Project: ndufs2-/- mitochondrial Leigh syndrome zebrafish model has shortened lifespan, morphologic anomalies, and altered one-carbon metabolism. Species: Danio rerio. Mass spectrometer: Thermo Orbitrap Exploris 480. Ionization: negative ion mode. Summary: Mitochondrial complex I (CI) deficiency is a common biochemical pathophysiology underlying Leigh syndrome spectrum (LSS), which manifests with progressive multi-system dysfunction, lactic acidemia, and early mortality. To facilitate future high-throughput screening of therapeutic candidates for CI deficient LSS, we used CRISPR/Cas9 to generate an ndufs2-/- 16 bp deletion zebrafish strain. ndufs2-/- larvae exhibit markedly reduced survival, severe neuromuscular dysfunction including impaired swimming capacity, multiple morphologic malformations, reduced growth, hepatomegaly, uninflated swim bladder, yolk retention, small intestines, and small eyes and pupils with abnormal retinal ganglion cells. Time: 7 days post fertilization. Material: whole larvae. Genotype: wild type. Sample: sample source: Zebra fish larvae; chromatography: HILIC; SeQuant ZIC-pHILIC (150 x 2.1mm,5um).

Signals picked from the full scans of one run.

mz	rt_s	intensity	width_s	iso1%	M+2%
202.120	364	2.8e6	6	-	-
203.083	365	5.2e6	11	11	-
90.028	365	3.3e6	9	3	-
148.044	367	5.8e6	9	4	5
226.997	368	6.3e6	6	-	-
196.073	368	5.4e6	6	-	-
89.025	369	6.2e7	6	-	-
202.120	369	4.5e6	7	9	-
201.026	371	3.2e6	13	-	-
283.265	375	1.3e7	37	-	-
197.076	377	8.3e7	7	5	1
278.076	377	2.3e6	9	12	-
196.073	378	9.5e8	7	7	1
393.153	378	4.3e7	17	17	1
154.063	378	1.9e7	19	7	-
415.135	378	1.5e7	23	17	-
152.083	378	8.3e6	7	10	-
110.073	378	4.5e6	13	4	-
431.109	378	4.1e6	20	19	8
634.198	378	2.8e6	10	30	-
197.070	379	8.6e6	6	9	-
156.991	381	2.6e6	16	-	-
196.073	382	5.6e8	9	12	1
128.036	382	1.5e7	6	5	-
119.035	382	7.3e6	7	5	-
116.072	384	6.3e6	6	-	-
128.010	384	6.2e6	20	-	-
149.046	384	5.8e6	6	5	-
131.035	384	3.0e6	6	-	-
146.046	385	2.3e6	7	-	-
89.025	387	1.6e7	14	-	-
181.018	387	1.1e7	6	6	4
114.056	388	9.3e6	9	6	-
116.072	388	8.3e6	7	5	-
179.056	388	7.7e6	7	6	-
197.070	388	5.6e6	6	-	-
152.083	388	5.5e6	19	-	-
189.041	388	2.5e6	7	-	-
196.073	389	5.3e8	10	-	-
124.992	389	5.0e6	6	-	-
197.070	392	4.4e6	6	-	-
128.036	392	3.3e6	17	-	-
141.017	399	7.5e6	6	5	-
191.020	399	4.5e6	10	8	2
248.974	402	6.9e6	43	-	-
129.020	402	3.2e6	17	6	-
196.073	404	4.8e7	7	-	-
226.997	404	9.6e6	11	-	-
201.026	404	4.0e6	11	7	14
220.119	404	2.8e6	6	10	-
156.991	404	2.4e6	10	6	-
141.017	405	8.1e6	19	-	-
180.067	405	4.7e6	4	-	-
128.010	407	6.0e6	6	-	-
181.018	407	5.1e6	7	-	-
283.265	408	1.2e7	14	-	-
180.067	408	1.1e7	10	10	1
141.017	408	7.3e6	6	-	-
181.018	411	8.9e6	6	5	4
89.025	411	8.7e6	29	-	-
189.041	411	2.8e6	9	9	-
226.997	412	1.4e7	16	-	-
128.010	412	6.7e6	9	-	-
179.056	414	3.9e6	13	-	-
128.010	418	7.4e6	7	-	-
310.097	422	3.5e6	9	12	5
128.010	424	8.5e6	11	-	-
283.265	428	1.3e7	11	-	-
165.020	428	2.6e6	11	-	-
252.074	429	5.5e7	9	10	1
215.033	429	2.2e7	6	-	-
179.056	429	8.2e6	11	-	-
505.156	429	6.4e6	9	20	2
208.048	429	6.1e6	13	7	-
187.098	431	2.4e6	4	-	-
128.010	434	6.1e6	24	-	-
155.002	434	2.3e6	30	-	-
367.106	435	7.5e6	10	14	-
187.098	435	3.4e6	6	-	-
270.947	435	2.7e6	11	6	100
167.021	437	3.1e7	4	-	-
243.099	437	5.6e6	4	-	-
248.974	437	4.6e6	7	-	-
142.999	437	3.0e6	7	-	-
215.033	438	4.4e7	10	6	32
179.057	438	2.1e7	10	6	1
88.041	438	7.2e6	4	-	-
165.020	439	2.9e6	6	-	-
245.044	439	2.3e6	4	-	-
226.997	441	5.0e7	11	7	32
203.057	441	4.9e7	4	-	-
130.063	441	3.3e7	6	-	-
179.056	441	2.0e7	11	7	1
173.010	441	3.3e6	14	9	-
243.099	442	1.8e7	10	12	1
208.986	442	8.0e6	11	6	28
142.999	442	4.7e6	7	-	-
167.021	444	2.8e8	11	5	1
88.041	444	6.7e7	7	4	-
335.050	444	4.9e7	10	9	2
